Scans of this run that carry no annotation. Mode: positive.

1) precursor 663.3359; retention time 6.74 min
strong (>30%): 343.191 663.335
medium (5-30%): 190.967 257.242 321.238 360.191 363.280 390.897 397.176 451.364 543.387 622.029 661.252 661.341

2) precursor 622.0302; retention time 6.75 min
strong (>30%): 343.192 622.026
medium (5-30%): 229.919 248.984 301.228 302.138 302.249 303.245 305.249 319.218 344.193 366.922 619.442
weak (<5%): 339.194

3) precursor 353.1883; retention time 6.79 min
strong (>30%): 113.076 243.168 331.302
medium (5-30%): 77.005 129.073 161.132 169.043 178.949 207.211 285.174 312.178 329.839 332.211 337.276

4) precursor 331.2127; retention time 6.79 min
strong (>30%): 119.084
medium (5-30%): 85.099 120.091 121.015 123.011 241.215 255.188 307.219 308.210 316.173 329.206
weak (<5%): 91.051 151.093 241.253

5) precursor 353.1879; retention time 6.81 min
strong (>30%): 166.030 169.188 257.210 313.293 331.304 353.193
medium (5-30%): 87.060 109.102 135.118 183.067 202.868 246.252 295.240 331.266

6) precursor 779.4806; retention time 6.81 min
strong (>30%): 401.234
medium (5-30%): 400.219 402.233 403.232 507.276 508.277
weak (<5%): 147.954 246.968 349.009 364.166 372.196 399.227 422.131 698.427

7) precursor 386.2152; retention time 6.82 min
strong (>30%): 386.213
medium (5-30%): 105.066 123.118 129.056 132.992 139.111 203.094 257.205 327.373 341.231 349.260 349.308 366.201 384.373

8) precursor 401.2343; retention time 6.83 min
strong (>30%): 399.221 401.235
medium (5-30%): 145.033 158.002 175.045 184.076 217.055 217.077 245.139 264.282 333.128 341.180 361.232 399.318

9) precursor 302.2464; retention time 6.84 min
strong (>30%): 302.251
medium (5-30%): 135.133 155.034 193.073 196.098 240.949 249.138 249.256 283.262

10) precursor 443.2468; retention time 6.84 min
strong (>30%): 443.245
medium (5-30%): 385.199 386.215
weak (<5%): 180.085 231.137 276.059 287.157 304.042 330.932 345.177 382.208 382.339 397.251 441.354

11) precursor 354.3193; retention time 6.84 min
strong (>30%): 331.305 332.317 354.320
medium (5-30%): 101.040 113.074 250.116 278.974 298.234 303.187 313.169 331.205 332.223 335.303 352.312

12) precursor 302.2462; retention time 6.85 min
strong (>30%): 302.244
medium (5-30%): 115.035 119.078 143.958 165.129 189.121 208.982 226.188 256.081 259.205 263.165 267.235 283.059 284.254

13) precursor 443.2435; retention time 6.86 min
strong (>30%): 443.250
medium (5-30%): 139.077 200.975 273.027 275.043 310.972 333.063 339.190 385.216 386.196 397.243 423.698 426.120 441.336

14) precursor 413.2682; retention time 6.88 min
strong (>30%): 413.273
medium (5-30%): 151.144 154.044 167.023 173.063 186.159 202.049 225.036 263.079 264.263 351.189 386.230 411.232 411.288

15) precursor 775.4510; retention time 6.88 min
strong (>30%): 399.219 400.218
medium (5-30%): 254.143 256.940 279.009 281.207 332.266 340.272 373.265 385.185 401.242 578.837 693.986 773.429

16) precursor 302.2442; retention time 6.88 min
strong (>30%): 302.240
medium (5-30%): 133.072 163.146 171.116 174.061 223.175 225.017 264.233 280.865 283.282 287.989

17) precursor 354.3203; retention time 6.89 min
strong (>30%): 95.018 95.085 117.075 129.059 294.124 313.171 331.297 335.285 354.318
medium (5-30%): 107.066 113.076 192.155 217.116 325.112

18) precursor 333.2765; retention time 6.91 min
strong (>30%): 333.273
medium (5-30%): 142.027 145.031 165.063
weak (<5%): 80.945 111.042 149.006 267.154 270.877 279.227 291.247 293.209 298.169 331.245

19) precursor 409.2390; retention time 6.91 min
strong (>30%): 409.236
medium (5-30%): 169.029 170.024 175.106 184.074 210.189 264.275 295.100 312.178 334.279 368.411 387.177 399.847 407.350

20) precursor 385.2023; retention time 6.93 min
strong (>30%): 385.202
weak (<5%): 190.002 195.105 265.049 267.170 271.237 273.186 285.177 302.250 303.188 331.294 348.229 369.314 383.222

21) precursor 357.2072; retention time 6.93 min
strong (>30%): 357.206
medium (5-30%): 100.076
weak (<5%): 104.067 118.088 156.138 245.226 332.219 332.298 334.218 339.315 355.076 355.228 355.281 355.326

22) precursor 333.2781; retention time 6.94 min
strong (>30%): 149.027 333.277
medium (5-30%): 77.014 167.035 191.181 195.084 204.185 241.204 291.048 293.201 305.057 307.265 331.185

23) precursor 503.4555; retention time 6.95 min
strong (>30%): 503.457
medium (5-30%): 123.116 364.314 430.363 431.375
weak (<5%): 75.075 166.081 263.194 306.290 339.224 379.161 403.392 441.239 501.302

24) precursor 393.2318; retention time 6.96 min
strong (>30%): 102.984 120.996 135.011 207.033
medium (5-30%): 97.107 109.100 167.182 189.165 193.016 207.058 225.044 289.181 330.207 335.254

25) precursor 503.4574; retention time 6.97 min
strong (>30%): 503.455
medium (5-30%): 123.113 124.120 430.367
weak (<5%): 111.067 179.078 239.124 243.052 257.962 431.368 485.377 486.449 501.332 501.453

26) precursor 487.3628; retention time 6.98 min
strong (>30%): 487.361
medium (5-30%): 151.113 277.137 467.242 485.114 485.262
weak (<5%): 123.115 163.069 177.090 213.108 278.156 403.200 427.238 470.294

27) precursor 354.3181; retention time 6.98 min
strong (>30%): 113.078 149.026 313.291 331.303
medium (5-30%): 99.058 129.073 131.090 165.093 169.044 189.166 209.144 252.203 301.031 335.294

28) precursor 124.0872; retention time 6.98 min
strong (>30%): 124.087
medium (5-30%): 123.072 123.112 123.136 124.037

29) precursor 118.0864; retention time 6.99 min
strong (>30%): 118.088
medium (5-30%): 117.064
weak (<5%): 118.470

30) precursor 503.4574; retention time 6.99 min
strong (>30%): 503.456
medium (5-30%): 430.364
weak (<5%): 95.085 123.113 124.117 322.283 330.866 431.364 442.782 446.222 456.227 501.239 501.383 501.429

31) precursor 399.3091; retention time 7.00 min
strong (>30%): 399.304
medium (5-30%): 149.022 161.094 201.849 251.184 264.271 286.202 333.850 335.826 341.215 365.278 377.986 380.281 383.254

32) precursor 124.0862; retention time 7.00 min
strong (>30%): 124.086
medium (5-30%): 81.069

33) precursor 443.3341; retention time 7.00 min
strong (>30%): 443.331
medium (5-30%): 80.947 105.001 151.142 159.102 172.081 263.100 307.201 343.172 351.327 379.769 383.194 393.353 425.374

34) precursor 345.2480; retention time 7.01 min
strong (>30%): 120.995
medium (5-30%): 95.087 121.031 123.114 151.116 156.137 159.046 167.178 169.153 259.170 289.181 305.245 335.183 343.229

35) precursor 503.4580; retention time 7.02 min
strong (>30%): 503.457
medium (5-30%): 168.097 177.111 195.106 263.052 295.238 364.332 365.324 389.270 415.177 430.367 483.314 501.445
weak (<5%): 322.198

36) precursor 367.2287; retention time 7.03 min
strong (>30%): 151.073 178.136 196.019 312.171 313.176 365.236 365.303 367.231
medium (5-30%): 219.205 228.123 295.239 305.242 307.097 365.205

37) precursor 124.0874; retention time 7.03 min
strong (>30%): 124.087
medium (5-30%): 124.035

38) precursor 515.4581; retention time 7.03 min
strong (>30%): 442.364 515.455
medium (5-30%): 80.947 123.117 166.090 197.043 212.105 277.966 294.239 306.252 385.267 439.727 457.298 513.308

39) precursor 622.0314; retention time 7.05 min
strong (>30%): 369.242 622.024
medium (5-30%): 219.092 229.915 249.942 266.209 289.944 313.183 314.192 333.238 370.250 414.970 540.023 541.048

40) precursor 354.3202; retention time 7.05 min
strong (>30%): 331.303 354.320
medium (5-30%): 99.064 111.118 113.074 153.163 169.020 179.182 281.262 295.271 313.282 314.291 332.307 349.308

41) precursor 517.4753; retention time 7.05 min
strong (>30%): 515.453 517.472
medium (5-30%): 123.082 208.130 235.217 262.182 331.300 358.285 378.334 442.369 443.372 444.382 445.388 458.170

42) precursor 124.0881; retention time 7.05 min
strong (>30%): 124.086
medium (5-30%): 115.968

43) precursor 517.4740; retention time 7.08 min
strong (>30%): 442.366 515.456 517.473
medium (5-30%): 177.084 203.142 361.865 363.796 380.335 445.381 455.341 457.265 462.281 515.298 515.380

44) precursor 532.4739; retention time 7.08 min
strong (>30%): 277.212 278.245
medium (5-30%): 123.116 177.089 262.121 275.145 291.050 321.921 392.345 415.213 418.119 442.369 512.394 530.362

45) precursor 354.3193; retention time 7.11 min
strong (>30%): 313.303 331.307 354.316
medium (5-30%): 113.078 121.097 125.098 173.014 291.136 308.819 314.293 330.174 332.304 338.350 351.293

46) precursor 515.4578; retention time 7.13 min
strong (>30%): 515.457
medium (5-30%): 123.115 165.079 224.146 252.023 301.180 325.295 370.124 376.329 385.183 399.175 442.374 443.368 444.387

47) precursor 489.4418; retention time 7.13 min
strong (>30%): 489.438
medium (5-30%): 99.080 123.115 208.093 234.183 286.246 309.277 346.125 416.343 418.369 431.234 435.232 455.290 487.301

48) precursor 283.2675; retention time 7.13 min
strong (>30%): 243.230
medium (5-30%): 85.102 102.064 112.118 135.108 137.129 139.114 147.111 149.130 173.090 223.188 225.224 243.194 261.897

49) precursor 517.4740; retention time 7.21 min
strong (>30%): 515.458 517.473
medium (5-30%): 123.115 124.124 172.077 197.146 442.334 442.360 443.367 444.381 515.370
weak (<5%): 235.166 459.061 475.243

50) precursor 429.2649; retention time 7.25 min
strong (>30%): 429.264
medium (5-30%): 411.270 427.212 427.306
weak (<5%): 127.112 136.069 153.010 192.983 217.992 244.879 331.185 371.191 393.365 427.373

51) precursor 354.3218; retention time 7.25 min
strong (>30%): 331.298 354.321
medium (5-30%): 101.062 111.119 117.076 129.075 147.083 183.094 242.214 253.127 295.276 307.238 314.920 332.293

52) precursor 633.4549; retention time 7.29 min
strong (>30%): 353.256 379.292 633.455
medium (5-30%): 136.081 213.047 214.987 304.261 326.166 354.244 380.282 531.365 537.481 556.036 589.553

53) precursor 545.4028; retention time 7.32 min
strong (>30%): 545.411
medium (5-30%): 151.102 175.134 261.103 282.298 291.244 388.309 407.280 470.385 489.375 528.469 543.239 543.395 543.482

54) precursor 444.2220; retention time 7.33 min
strong (>30%): 274.037 276.034
medium (5-30%): 86.104 148.075 163.110 167.013 187.014 237.222 259.117 307.188 325.161 329.242 401.279 442.313

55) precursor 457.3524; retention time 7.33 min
strong (>30%): 457.353
medium (5-30%): 239.113 347.214 441.336
weak (<5%): 105.029 159.010 175.075 194.924 227.136 264.283 339.233 359.181 438.378 446.813

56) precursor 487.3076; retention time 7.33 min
strong (>30%): 487.306
medium (5-30%): 162.063 177.130 208.091 214.130 256.049 276.034 291.085 299.256 303.165 415.271 416.349 459.276 464.816

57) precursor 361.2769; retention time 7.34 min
strong (>30%): 105.002 123.008 169.196 361.272
medium (5-30%): 101.003 106.993 155.140 175.076 183.137 185.205 193.085 241.217 303.246 341.299

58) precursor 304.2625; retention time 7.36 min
strong (>30%): 133.925 143.015 195.101 233.229 299.150
medium (5-30%): 135.113

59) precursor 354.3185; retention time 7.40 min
strong (>30%): 331.300 354.317
medium (5-30%): 77.005 112.067 113.079 135.068 167.122 191.090 199.202 209.180 313.313 314.306 333.304 339.328

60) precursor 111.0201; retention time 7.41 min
strong (>30%): 97.012 98.959 111.018

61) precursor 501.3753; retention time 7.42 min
strong (>30%): 163.073 239.127 283.154 393.300 469.349
medium (5-30%): 137.009 177.088 178.094 207.096 209.110 363.281 394.295 430.367 470.353

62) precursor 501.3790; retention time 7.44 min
strong (>30%): 163.072 207.103 393.301 469.353 470.355
medium (5-30%): 178.091 182.112 209.114 283.142 284.160 394.301 430.361 471.358 499.278

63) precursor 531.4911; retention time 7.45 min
strong (>30%): 531.494
medium (5-30%): 163.072 177.089 191.189 207.101 239.125 269.137 283.157 315.179 367.187 458.399 469.335 516.488 529.484

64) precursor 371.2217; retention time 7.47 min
strong (>30%): 371.221
medium (5-30%): 102.986 107.016 111.114 123.121 149.136 167.048 229.190 281.049 285.008 329.180 355.066 356.073 369.272

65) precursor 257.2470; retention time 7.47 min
strong (>30%): 121.100 123.122 125.094 148.924 163.150 194.865 201.115 215.046 233.919 243.895
medium (5-30%): 242.023

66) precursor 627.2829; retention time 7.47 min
strong (>30%): 132.100 228.138 267.999 319.162 393.080 439.088 440.088 441.083 625.295 627.288
medium (5-30%): 308.003 320.172 404.267 624.027

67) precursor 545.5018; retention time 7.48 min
strong (>30%): 543.483 545.506
medium (5-30%): 101.070 123.119 195.103 237.191 240.054 257.099 314.112 315.084 465.812 470.403 526.268 543.337

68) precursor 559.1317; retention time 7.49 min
strong (>30%): 559.132
medium (5-30%): 223.064 373.100
weak (<5%): 109.104 224.067 225.070 226.042 297.085 300.069 357.070 372.107 374.098 497.323 557.386

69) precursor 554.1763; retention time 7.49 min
strong (>30%): 223.063 355.070 371.103 372.100
medium (5-30%): 207.031 225.045 265.021 266.999 267.999 281.054 282.048 299.061 356.074 373.101

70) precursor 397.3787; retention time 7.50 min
strong (>30%): 397.379
medium (5-30%): 111.118 114.083 115.959 158.117 160.988 181.052 202.013 211.090 255.043 314.213 333.170 373.213 395.315

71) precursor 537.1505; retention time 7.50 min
strong (>30%): 223.063 266.998 355.073 371.099 372.105
medium (5-30%): 225.047 268.001 285.013 313.216 356.080 359.032 373.100 458.339 534.520

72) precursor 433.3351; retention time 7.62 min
strong (>30%): 120.997 157.105 289.184 291.194 415.323 416.327
medium (5-30%): 83.092 97.103 104.997 169.193 229.131 351.271 417.061 431.397

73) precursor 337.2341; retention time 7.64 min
strong (>30%): 337.234
weak (<5%): 91.065 98.110 111.120 125.130 151.075 157.084 165.085 191.172 225.163 237.262 304.000 335.219 335.301

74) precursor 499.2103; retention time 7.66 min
strong (>30%): 304.009
medium (5-30%): 187.022 226.034 227.042 260.020 288.011 305.012 306.016 313.011 331.022 472.198 497.278
weak (<5%): 188.025 289.016

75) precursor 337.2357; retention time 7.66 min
strong (>30%): 337.233
medium (5-30%): 107.071 125.062 126.053 159.119 162.133 171.010 177.087 227.174 240.075 241.226 256.224 322.249 335.326

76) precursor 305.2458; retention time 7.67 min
strong (>30%): 305.242
medium (5-30%): 118.071 187.027 195.095 261.254 288.278
weak (<5%): 237.925

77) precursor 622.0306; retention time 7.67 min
strong (>30%): 622.031
medium (5-30%): 133.087 212.915 219.168 233.898 290.926 337.241 338.242 340.291 393.968 415.981 416.219 456.995 476.001

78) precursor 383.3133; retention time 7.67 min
strong (>30%): 381.289 383.313
medium (5-30%): 129.049 140.826 187.003 303.138 330.178 338.337 339.348 340.373 342.244 343.166 343.257 345.251

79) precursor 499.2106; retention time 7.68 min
strong (>30%): 304.011
medium (5-30%): 187.018 226.033 227.042 228.052 287.172 288.013 306.029 313.014 331.024 333.017 472.198 475.390 497.274

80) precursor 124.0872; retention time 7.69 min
strong (>30%): 124.085
medium (5-30%): 123.093 124.034
weak (<5%): 124.130

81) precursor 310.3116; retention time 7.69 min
strong (>30%): 97.103 111.118 139.145 178.164 238.091 249.257 268.185 293.212 298.052 308.168
medium (5-30%): 109.099 125.134 240.227 269.236

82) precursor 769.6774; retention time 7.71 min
strong (>30%): 769.672
medium (5-30%): 99.114 139.094 164.985 178.999 180.977 182.000 194.998 210.993 213.012 215.987 263.098 482.256 547.366

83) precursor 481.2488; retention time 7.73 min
strong (>30%): 481.246
medium (5-30%): 95.085 195.135 237.107 248.942 434.301 439.303
weak (<5%): 97.095 256.163 276.155 287.108 329.185 418.940 479.323

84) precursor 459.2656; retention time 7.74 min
strong (>30%): 115.075 120.997 171.010 184.074 224.122 231.100 249.175 300.100 331.171 347.137 355.245 403.201 404.204 456.329

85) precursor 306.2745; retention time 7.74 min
strong (>30%): 120.996 138.051 153.000 165.109 165.165 177.160 209.879 271.265 289.295 291.261

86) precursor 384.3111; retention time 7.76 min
strong (>30%): 338.336 382.299 384.306
medium (5-30%): 86.105 109.105 139.072 177.085 197.142 199.132 213.113 239.184 253.250 269.190 296.213

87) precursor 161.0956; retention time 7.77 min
strong (>30%): 161.098
medium (5-30%): 118.046 121.064 133.066 134.066

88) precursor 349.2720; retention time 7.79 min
strong (>30%): 347.290 349.274
medium (5-30%): 121.030 133.105 163.179 180.063 181.164 283.285 310.301 310.328 332.295 333.278 347.258 347.349

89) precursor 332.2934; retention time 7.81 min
strong (>30%): 332.295
medium (5-30%): 91.055 97.101 164.860 169.978 177.163 196.865 221.890 226.990 239.249 277.200 314.279 315.286 326.916

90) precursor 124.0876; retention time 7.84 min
strong (>30%): 124.086
medium (5-30%): 116.979

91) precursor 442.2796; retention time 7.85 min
strong (>30%): 442.278
medium (5-30%): 136.072 151.019 167.015 168.047 184.039 423.277
weak (<5%): 105.069 169.049 296.128 361.345 386.250 422.270 422.300

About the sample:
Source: Homo sapiens
Acquired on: maXis
Preparation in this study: Saliva extracted with methanol-water (4:1); reverse-phase C18 LC-MS/MS, positive electrospray ionisation, maXis QTOF; features processed with MZmine2 and GNPS.
This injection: material: saliva; clinical group: healthy, caries free; method: C18 reverse phase, ESI positive, maXis; dentition stage: Mixed; extract: methanol-water (4:1)
Title: Children Saliva
Keywords: Saliva Childhood Caries Health
Repository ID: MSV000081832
